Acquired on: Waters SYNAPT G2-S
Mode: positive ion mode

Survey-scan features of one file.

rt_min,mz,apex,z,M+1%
19.15,279.2065,4.4e2,-,-
19.21,608.3852,1.1e3,-,-
19.21,166.1340,7.3e2,-,-
19.21,615.1760,6.2e2,-,-
19.21,817.6512,6.0e2,-,-
19.21,308.2317,5.8e2,-,-
19.21,786.6080,5.7e2,-,-
19.21,814.6288,4.3e2,-,-
19.21,732.5442,4.1e2,-,-
19.21,284.2956,4.0e2,-,-
19.29,124.0869,1.3e3,-,-
19.29,817.6669,6.4e2,-,-
19.29,256.2625,6.3e2,-,-
19.29,750.5117,5.7e2,-,-
19.29,413.2631,5.4e2,-,-
19.29,409.2803,5.2e2,-,-
19.29,687.4328,4.5e2,-,-
19.29,290.1711,4.3e2,-,-
19.29,501.1493,4.0e2,-,-
19.29,711.2064,3.9e2,-,-
19.29,151.0961,3.8e2,-,-
19.29,135.0801,3.3e2,-,-
19.35,343.0723,6.4e2,-,-
19.35,794.7145,5.6e2,-,-
19.35,768.7001,5.2e2,-,-
19.35,110.0711,4.9e2,-,-
19.35,248.0574,4.4e2,-,-
19.35,207.1490,4.3e2,-,-
19.35,137.0964,4.2e2,-,-
19.35,260.7599,4.0e2,-,-
19.35,774.5907,3.6e2,-,-
19.35,681.4856,3.5e2,-,-
19.41,125.1073,9.2e2,-,-
19.41,313.3201,7.5e2,-,-
19.41,184.1688,6.9e2,-,-
19.41,324.2000,6.4e2,-,-
19.41,264.1943,5.8e2,-,-
19.41,644.4921,5.7e2,-,-
19.41,516.5391,5.7e2,-,-
19.41,520.1357,5.7e2,-,-
